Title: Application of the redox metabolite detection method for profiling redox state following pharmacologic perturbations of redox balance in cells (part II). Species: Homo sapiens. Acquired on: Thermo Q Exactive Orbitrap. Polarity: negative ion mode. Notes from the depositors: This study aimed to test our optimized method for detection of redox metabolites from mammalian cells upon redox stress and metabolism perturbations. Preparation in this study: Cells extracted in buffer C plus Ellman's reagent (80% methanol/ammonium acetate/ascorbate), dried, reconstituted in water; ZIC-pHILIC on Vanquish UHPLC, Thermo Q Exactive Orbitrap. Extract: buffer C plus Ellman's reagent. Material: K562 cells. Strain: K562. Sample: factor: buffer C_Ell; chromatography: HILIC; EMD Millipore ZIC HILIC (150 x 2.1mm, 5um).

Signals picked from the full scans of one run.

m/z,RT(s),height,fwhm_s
390.081,576,1.4e6,9
341.052,576,1.1e6,10
165.020,578,1.0e7,43
214.049,578,6.0e6,11
74.025,578,2.8e6,13
104.035,578,2.4e6,11
358.092,578,1.2e6,13
102.056,580,4.6e6,6
280.036,580,4.1e6,10
130.051,580,3.5e6,6
95.962,580,1.1e6,15
182.059,582,3.1e7,13
96.970,582,3.0e7,15
244.059,582,2.8e7,13
329.113,582,6.6e6,9
350.074,582,4.8e6,13
122.985,582,3.4e6,9
168.043,582,2.3e6,13
152.012,582,2.1e6,13
427.126,582,1.6e6,10
548.191,582,1.4e6,8
154.028,582,1.3e6,15
174.041,585,1.4e8,13
146.046,585,1.3e8,11
128.035,585,1.7e7,13
114.020,585,1.5e6,15
686.125,591,2.7e6,14
78.959,591,1.7e6,11
503.055,595,9.4e7,13
304.061,595,4.4e7,13
153.997,595,3.6e7,13
132.030,595,2.2e7,13
251.024,595,1.9e6,12
171.007,597,6.2e6,13
347.039,597,1.9e6,11
426.023,600,5.0e6,16
78.959,602,2.0e6,6
714.095,604,1.1e6,11
337.056,604,1.1e6,11
210.029,606,2.5e7,13
192.018,606,2.8e6,13
88.040,606,1.1e6,11
421.065,607,5.5e6,9
632.103,608,1.3e6,8
606.076,610,2.7e7,13
277.944,610,1.2e7,14
112.052,610,1.2e6,17
273.038,611,1.4e6,16
117.019,612,7.8e6,13
302.534,612,2.9e6,14
121.030,615,2.0e6,11
361.019,615,1.8e6,10
168.991,615,1.5e6,13
94.981,617,1.6e6,22
111.009,621,1.1e6,11
191.020,623,1.3e7,28
147.030,623,9.2e6,28
129.019,623,7.0e6,28
209.031,623,2.7e6,43
401.058,623,1.1e6,17
383.048,623,1.0e6,16
239.017,624,1.5e6,11
145.014,628,7.8e6,13
101.024,628,3.7e6,15
163.025,630,1.7e6,15
75.009,630,1.2e6,15
229.012,634,2.9e6,16
326.989,634,1.3e6,8
245.972,636,7.9e6,11
194.947,638,3.7e7,19
176.936,638,2.4e7,19
414.847,638,3.0e6,11
512.823,638,2.8e6,11
314.906,638,2.5e6,14
412.883,638,2.1e6,14
480.983,638,1.4e6,19
158.926,638,1.4e6,22
292.924,640,6.4e6,16
78.959,643,6.0e6,13
221.060,643,2.5e6,13
333.060,645,3.0e6,12
275.022,646,1.6e6,9
133.014,647,1.1e8,13
115.004,647,1.1e7,13
168.991,647,3.4e6,13
161.046,647,3.3e6,6
266.968,647,1.0e6,11
277.033,648,2.3e6,11
179.056,649,6.7e7,15
259.023,651,5.0e6,20
105.019,651,2.6e6,19
357.000,651,2.5e6,18
505.989,653,6.6e7,13
527.957,653,5.2e6,16
426.023,654,6.5e6,14
263.475,654,4.0e6,15
289.033,654,2.7e6,12
261.008,657,1.0e6,11
402.996,662,2.2e6,16
565.049,664,2.7e7,14
207.015,664,1.3e7,22
423.023,664,9.1e6,11
422.027,664,2.2e6,12
135.030,667,4.6e7,24
282.020,667,1.3e6,12
319.044,673,1.1e6,17
259.023,677,7.8e6,11
425.081,677,5.0e6,13
357.000,677,1.1e6,12
401.061,677,1.1e6,11
303.084,679,4.2e6,11
285.073,680,1.2e6,11
184.986,684,5.4e6,24
393.008,684,2.7e6,16
261.949,688,2.6e6,16
118.999,693,1.4e6,13
199.969,704,1.2e6,13
78.959,706,1.3e6,17
166.975,708,4.3e6,13
611.148,709,3.7e6,13
165.041,712,2.5e6,28
88.988,712,2.4e6,7
209.031,712,1.9e6,28
482.962,717,1.9e7,14
504.930,718,2.3e6,16
96.960,719,3.6e6,7
402.996,719,1.4e6,15
251.962,719,1.2e6,17
275.018,719,1.2e6,14
98.956,725,1.9e6,9
194.928,728,2.9e7,13
216.910,728,2.7e6,15
96.960,730,2.7e7,9
173.009,730,2.7e6,15
129.019,730,1.6e6,17
338.989,738,5.8e6,25
191.020,739,3.9e7,26
481.978,739,3.4e6,17
96.970,739,1.8e6,57
94.981,752,1.1e6,41
122.991,756,1.2e6,9
123.999,760,7.8e6,11
197.976,760,3.1e6,7
458.903,760,1.2e6,39
106.996,762,1.4e7,20
197.987,765,6.2e8,20
153.997,765,7.1e7,20
152.989,765,1.1e7,17
108.004,765,5.2e6,20
122.991,765,4.3e6,15
151.994,765,3.5e6,20
110.991,765,1.8e6,17
107.991,765,1.2e6,17
418.963,766,1.7e6,14
198.986,767,3.3e6,20
219.969,767,1.2e6,24
197.999,769,1.6e6,15
579.029,782,4.1e6,12
521.984,782,2.5e6,22
145.098,813,1.6e6,20
320.063,819,9.8e6,10
302.052,819,4.0e6,10
195.087,841,1.1e6,43
369.199,845,2.6e6,28
173.105,850,4.7e7,24
131.083,850,9.0e6,24
521.328,851,4.1e6,18
695.444,851,1.9e6,16
347.217,852,2.9e6,19
165.020,928,1.3e6,158
410.961,937,1.3e6,22
100.986,1123,1.1e7,9
166.957,1123,3.1e6,7
100.986,1129,2.2e7,9
140.978,1129,9.5e6,11
268.924,1134,8.6e6,26
771.748,1134,1.2e6,19
230.936,1134,1.2e6,23
791.744,1134,1.1e6,17
335.900,1135,1.5e6,23
162.960,1136,3.4e7,28
347.886,1136,1.2e7,20
612.799,1136,9.3e6,20
930.694,1136,3.1e6,19
718.765,1136,2.5e6,21
665.781,1136,1.5e6,18
400.869,1137,4.1e7,21
546.825,1137,5.7e6,20
685.779,1137,1.5e6,16
348.388,1137,1.2e6,13
188.940,1138,8.0e7,28
440.861,1138,1.9e7,20
140.978,1138,1.1e7,17
166.958,1138,1.0e7,28
824.729,1138,5.8e6,21
632.795,1138,1.8e6,15
559.816,1138,1.7e6,20
96.988,1138,1.6e6,28
368.384,1138,1.1e6,17
145.984,1138,1.1e6,28
228.932,1140,7.9e7,24
122.968,1140,6.0e7,28
294.904,1140,4.7e7,22
334.897,1140,4.3e7,22
100.986,1140,2.5e7,24
206.950,1140,1.3e7,28
506.832,1140,1.1e7,20
367.883,1140,1.0e7,19
312.915,1140,6.6e6,23
184.968,1140,5.0e6,30
144.976,1140,2.4e6,21
579.812,1140,1.7e6,18
272.922,1140,1.5e6,22
401.370,1140,1.1e6,19
402.873,1140,1.1e6,19
336.901,1140,1.0e6,18
116.960,1168,3.7e6,7
204.913,1168,2.5e6,11
138.942,1168,1.7e6,9
244.906,1168,1.2e6,9
260.880,1172,1.1e6,10
138.942,1173,2.8e6,13
182.931,1175,1.1e6,22
72.970,1177,7.9e6,11
220.887,1177,5.1e6,20
95.986,1177,1.1e6,11
276.854,1181,2.4e6,18
358.800,1181,1.6e6,18
116.960,1183,2.9e7,28
72.970,1183,9.0e6,13
160.950,1183,8.2e6,26
154.916,1183,7.5e6,22
198.905,1183,7.3e6,22
139.976,1183,1.3e6,22
156.914,1183,1.1e6,22
236.861,1186,2.3e7,20
292.828,1186,7.2e6,17
374.774,1186,4.2e6,17
336.818,1186,3.2e6,17
430.740,1186,1.8e6,16
512.686,1186,1.4e6,17
436.774,1186,1.1e6,17
72.970,1194,6.8e6,13
